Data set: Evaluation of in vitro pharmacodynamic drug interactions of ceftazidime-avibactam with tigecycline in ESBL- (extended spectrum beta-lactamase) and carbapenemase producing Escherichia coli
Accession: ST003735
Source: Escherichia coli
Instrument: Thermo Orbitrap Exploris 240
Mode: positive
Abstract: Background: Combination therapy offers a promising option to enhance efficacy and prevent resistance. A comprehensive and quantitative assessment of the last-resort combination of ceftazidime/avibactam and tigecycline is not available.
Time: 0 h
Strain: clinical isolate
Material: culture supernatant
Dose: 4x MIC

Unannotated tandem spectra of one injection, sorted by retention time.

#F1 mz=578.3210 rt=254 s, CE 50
70.0652	28
70.3998	17
198.8634	22
228.4173	100

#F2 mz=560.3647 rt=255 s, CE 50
70.0650	100
75.6926	5
86.0965	11
86.3069	6
94.4970	6
141.7161	6
219.5416	6
228.3910	7
228.4177	84
229.1547	25

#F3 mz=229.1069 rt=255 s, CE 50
70.0650	100

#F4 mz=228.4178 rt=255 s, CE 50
70.0651	100

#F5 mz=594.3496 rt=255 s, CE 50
70.0653	100
86.0963	39
131.1395	35
146.0542	35
255.9167	39
351.6698	37
514.6790	39

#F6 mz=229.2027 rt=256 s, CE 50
70.0650	100

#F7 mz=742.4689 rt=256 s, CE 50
162.0068	13
228.3346	23
228.3822	52
228.4303	100
228.4821	17
251.7606	13

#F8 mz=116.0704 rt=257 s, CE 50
70.0650	100
116.0705	18

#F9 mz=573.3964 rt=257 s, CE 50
70.0653	57
84.0806	50
129.1013	45
225.1606	100
242.1866	97

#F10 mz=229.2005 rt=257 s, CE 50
70.0650	100

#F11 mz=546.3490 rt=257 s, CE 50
70.0650	94
74.0714	100
151.9203	52
290.1184	55
304.0742	53
407.3166	50
455.0089	49

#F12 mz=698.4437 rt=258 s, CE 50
80.6377	6
125.3405	7
228.4054	100
228.4375	41
367.9990	7

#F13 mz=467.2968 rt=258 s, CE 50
86.0161	89
327.9048	100
357.2759	83
450.9023	84

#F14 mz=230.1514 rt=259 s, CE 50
70.0650	100
71.0683	50

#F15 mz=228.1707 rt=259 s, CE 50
70.0650	100
211.1444	4

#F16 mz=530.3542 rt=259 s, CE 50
60.5351	10
69.6505	11
70.0652	30
95.0074	12
167.5620	10
204.2864	11
228.4176	100
361.7483	12

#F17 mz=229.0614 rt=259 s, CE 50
70.0650	100

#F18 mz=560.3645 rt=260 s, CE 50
70.0650	100
72.1555	6
86.0966	17
206.2842	7
228.4178	75
229.1552	27

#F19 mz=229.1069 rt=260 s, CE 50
70.0650	100

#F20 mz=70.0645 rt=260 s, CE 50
41.0384	1
43.0541	1
68.0493	1
70.0650	100

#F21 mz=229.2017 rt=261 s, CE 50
70.0650	100

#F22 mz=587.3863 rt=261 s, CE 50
70.0650	68
72.0812	21
74.0711	100
453.1427	19

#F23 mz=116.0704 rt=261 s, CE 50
70.0650	100
116.0705	18

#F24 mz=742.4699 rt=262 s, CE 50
245.2975	88
250.8975	93
476.4066	86
555.7138	94
591.8078	100

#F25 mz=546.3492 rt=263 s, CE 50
67.9643	59
70.0650	100
148.0180	55
268.0352	56
352.0974	66

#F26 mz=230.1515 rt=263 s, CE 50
70.0650	100
71.0683	52

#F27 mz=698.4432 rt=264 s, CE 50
107.0620	74
127.0861	100
155.0809	83
225.1598	100
315.0238	91
509.0977	94

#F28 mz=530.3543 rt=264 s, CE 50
65.9816	56
70.0651	100
93.9199	66
246.2041	73
481.4846	74

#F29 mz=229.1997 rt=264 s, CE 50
70.0650	100

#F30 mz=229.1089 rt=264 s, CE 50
70.0650	100

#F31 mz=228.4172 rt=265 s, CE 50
70.0650	100

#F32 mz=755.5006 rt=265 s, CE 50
87.1634	8
180.9084	9
191.8163	9
228.3989	58
228.4314	100
250.4914	8
603.6247	8

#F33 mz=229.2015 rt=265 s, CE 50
70.0650	100

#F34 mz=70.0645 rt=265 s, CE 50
41.0384	1
43.0542	1
68.0493	1
70.0650	100

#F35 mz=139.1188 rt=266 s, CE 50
44.5267	15
50.8148	14
51.4126	13
57.4631	13
62.1464	16
82.0821	14
84.2929	17
92.1101	100

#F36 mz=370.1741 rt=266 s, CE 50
55.4414	46
71.3089	46
94.8603	41
98.0961	56
166.1395	53
228.3967	90
228.4326	100

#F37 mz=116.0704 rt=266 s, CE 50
70.0650	100
116.0705	20

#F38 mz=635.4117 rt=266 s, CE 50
70.0649	63
86.0964	74
95.0284	52
119.9939	56
185.1644	62
207.8842	47
225.1597	57
232.7662	53
242.1872	100
543.5132	52

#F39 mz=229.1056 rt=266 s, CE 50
70.0650	100

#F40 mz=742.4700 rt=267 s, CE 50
152.4727	14
186.6426	13
228.3978	26
228.4285	100
341.3022	14

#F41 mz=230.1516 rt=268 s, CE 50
70.0650	100
71.0683	51

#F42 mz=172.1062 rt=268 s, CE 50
53.4649	4
60.0443	6
89.6821	4
109.0744	15
126.1007	100

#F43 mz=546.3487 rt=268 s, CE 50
60.2709	21
70.0648	52
94.3764	22
117.7515	22
199.5113	22
228.3960	39
228.4267	100
261.9124	24
319.6488	24
395.5435	25

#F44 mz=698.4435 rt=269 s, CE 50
85.3908	8
108.6892	9
228.4115	100

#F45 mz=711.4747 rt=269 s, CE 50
81.3381	6
86.9190	7
109.0160	6
228.4176	100
228.4432	11
397.5457	6
546.5725	7

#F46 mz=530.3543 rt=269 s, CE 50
70.0653	59
72.0813	32
86.0968	100
92.8988	26
165.0433	30
364.2659	31

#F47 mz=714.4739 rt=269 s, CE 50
86.0964	87
98.8200	18
177.2720	18
228.4166	100
243.1335	30

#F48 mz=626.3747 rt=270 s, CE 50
70.0651	70
86.0965	100
99.0112	66
133.1414	71
173.1282	97
183.1294	65

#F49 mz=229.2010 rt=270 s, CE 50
70.0650	100

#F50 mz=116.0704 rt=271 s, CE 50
70.0650	100
116.0705	19

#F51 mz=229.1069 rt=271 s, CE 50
70.0650	100

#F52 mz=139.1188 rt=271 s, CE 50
44.9662	11
47.0532	14
56.0498	12
92.1103	100

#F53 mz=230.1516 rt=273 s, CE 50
70.0649	100
71.0682	55
116.0705	4

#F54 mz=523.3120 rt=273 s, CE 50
61.7395	7
90.3504	9
100.5413	8
110.0718	11
228.4249	100
230.1706	8
311.5067	8

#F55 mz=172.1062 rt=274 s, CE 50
109.0744	15
126.1008	100

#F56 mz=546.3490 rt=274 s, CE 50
70.0649	19
159.1110	8
228.4169	100
243.4430	7

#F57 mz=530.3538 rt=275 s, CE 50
70.0651	82
72.0805	83
86.0962	100
128.0684	47
135.0726	45
178.7874	49
198.0648	40
235.7856	45
319.0655	46

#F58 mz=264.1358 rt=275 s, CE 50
70.0650	100
71.0683	37

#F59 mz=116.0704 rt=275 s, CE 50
70.0650	100
116.0705	20

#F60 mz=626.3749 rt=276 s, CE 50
84.0633	71
125.9760	70
126.9997	81
136.0750	100
250.9473	78
328.0149	85

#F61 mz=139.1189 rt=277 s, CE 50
46.0645	10
47.0533	26
57.4240	9
60.5872	9
73.1600	9
75.6562	9
92.1100	100
97.3931	9
114.3791	9
122.8107	9

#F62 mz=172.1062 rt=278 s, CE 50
109.0742	17
126.1008	100

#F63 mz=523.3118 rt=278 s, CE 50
110.0714	75
120.0809	100
181.0999	53
312.0345	58

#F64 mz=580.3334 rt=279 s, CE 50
68.2150	8
79.6031	10
87.3070	9
95.0840	9
228.3970	43
228.4294	100
246.0214	9
306.1832	10
398.5382	8

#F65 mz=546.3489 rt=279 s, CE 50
70.0649	19
76.2065	6
113.0904	5
228.4177	100
332.4222	6

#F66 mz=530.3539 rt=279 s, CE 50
70.0647	36
71.0335	39
86.0966	100
181.8696	33
299.8743	42
374.1072	37
387.1625	37

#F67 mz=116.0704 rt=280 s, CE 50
70.0650	100
116.0705	17

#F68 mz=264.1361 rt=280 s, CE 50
70.0650	100
71.0683	37

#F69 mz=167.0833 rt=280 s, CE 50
104.0573	13
120.0806	17
121.0842	100

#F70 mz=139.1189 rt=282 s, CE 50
47.0532	18
58.9434	8
92.1101	100
125.9366	7

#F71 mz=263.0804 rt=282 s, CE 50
70.0650	100

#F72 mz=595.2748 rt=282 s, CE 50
70.0648	100
81.2619	10
85.3520	11
115.1329	10
172.2558	11
185.3654	11
228.3460	11
228.3973	43
228.4449	38
268.7584	13

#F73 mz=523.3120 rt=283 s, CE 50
58.3087	8
120.0808	22
157.7008	7
228.4074	100
228.4388	29

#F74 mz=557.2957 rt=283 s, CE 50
67.9783	38
70.0652	100
153.8304	41
480.3214	47

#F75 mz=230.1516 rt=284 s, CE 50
70.0650	100
71.0683	51
86.0964	5
116.0704	5

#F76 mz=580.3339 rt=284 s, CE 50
70.0649	100
165.1664	41
191.8888	39
453.3024	42

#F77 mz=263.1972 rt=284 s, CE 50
70.0650	100

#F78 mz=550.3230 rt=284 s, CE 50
59.4216	18
62.7879	20
70.0649	37
120.6395	19
136.4897	18
159.2183	20
228.3980	34
228.4295	100
273.8329	18
475.5200	19

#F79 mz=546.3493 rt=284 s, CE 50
70.0650	100
83.9690	25
97.0365	28
124.8419	30
271.0760	29
317.1048	27
334.1388	27
465.4479	31

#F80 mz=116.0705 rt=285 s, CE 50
70.0650	100
116.0705	17

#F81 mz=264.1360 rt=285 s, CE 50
70.0650	100
71.0683	36

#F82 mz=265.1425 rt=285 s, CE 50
70.0650	100
71.0683	43
72.0717	6

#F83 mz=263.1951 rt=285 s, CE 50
70.0650	100

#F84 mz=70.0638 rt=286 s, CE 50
43.0542	1
68.0493	1
70.0650	100

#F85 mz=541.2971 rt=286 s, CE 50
70.0651	100
176.1546	42
262.1978	49
348.7586	52

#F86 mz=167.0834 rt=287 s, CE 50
104.0575	16
120.0806	15
121.0842	100

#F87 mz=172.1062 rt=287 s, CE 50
109.0743	13
126.1008	100

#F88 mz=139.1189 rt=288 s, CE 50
46.0643	7
47.0532	19
56.8048	6
62.4134	6
77.3462	6
92.1101	100

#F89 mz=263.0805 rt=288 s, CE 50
70.0651	100
228.4175	5

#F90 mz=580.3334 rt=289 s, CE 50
70.0652	100
160.8599	49
274.0824	55
545.3887	50

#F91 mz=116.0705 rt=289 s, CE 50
70.0651	100
116.0706	18

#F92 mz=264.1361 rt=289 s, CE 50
70.0650	100
71.0683	37

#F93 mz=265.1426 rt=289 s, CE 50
70.0650	100
71.0683	43
72.0718	6

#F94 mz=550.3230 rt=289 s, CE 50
70.0650	100
136.0750	40
226.8833	40
326.9477	36

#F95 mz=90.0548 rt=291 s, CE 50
44.0494	100

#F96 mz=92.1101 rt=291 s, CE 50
42.0336	5
44.0486	28
46.0642	58
47.0532	100
74.0865	8
92.1102	38

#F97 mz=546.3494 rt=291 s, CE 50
70.0652	100
86.0778	29
86.0970	39
116.0714	27
120.0805	60
140.1184	27
429.7675	30

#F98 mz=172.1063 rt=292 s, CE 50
109.0743	14
126.1008	100

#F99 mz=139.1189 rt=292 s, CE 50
46.0644	8
47.0532	18
92.1102	100

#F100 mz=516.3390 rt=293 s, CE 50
70.0651	22
84.5067	8
228.4179	100
430.7065	9

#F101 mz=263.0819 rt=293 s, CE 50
70.0651	100

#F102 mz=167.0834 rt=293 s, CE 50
104.0575	15
120.0809	13
121.0843	100

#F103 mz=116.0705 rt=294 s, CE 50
70.0651	100
116.0705	17

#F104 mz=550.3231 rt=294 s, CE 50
70.0651	100
85.0631	18
121.8779	19
381.1358	21
546.9944	20

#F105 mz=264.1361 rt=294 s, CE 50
70.0650	100
71.0683	39

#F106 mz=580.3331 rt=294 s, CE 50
70.0651	100
182.9092	39
277.0798	40
403.7247	37

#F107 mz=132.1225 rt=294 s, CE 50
44.0494	13
86.0964	100

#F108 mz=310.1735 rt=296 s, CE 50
55.0157	14
197.0907	33
211.1055	100
310.1760	51

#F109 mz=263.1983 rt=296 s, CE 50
70.0650	100

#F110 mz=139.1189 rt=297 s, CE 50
46.0643	7
47.0532	17
92.1102	100

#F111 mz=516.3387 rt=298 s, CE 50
70.0650	100
130.9154	45
139.9863	46
298.3320	41

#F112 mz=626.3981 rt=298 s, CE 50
91.9556	99
100.0841	91
146.8132	83
207.8432	100
208.1822	84

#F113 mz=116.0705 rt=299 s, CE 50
70.0651	100
116.0706	19

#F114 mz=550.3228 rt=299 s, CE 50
70.0651	100
70.9054	26
187.9275	23
319.0618	26

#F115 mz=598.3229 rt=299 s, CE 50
69.9493	18
70.0651	100
140.1474	15
263.1419	17

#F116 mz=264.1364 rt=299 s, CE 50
70.0650	100
71.0683	37

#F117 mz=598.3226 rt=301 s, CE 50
70.0651	85
94.7343	22
109.9209	21
122.8235	19
199.3181	20
226.7452	21
228.4101	100

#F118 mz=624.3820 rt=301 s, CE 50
177.9473	100
296.9952	81
335.2905	79
441.2893	84
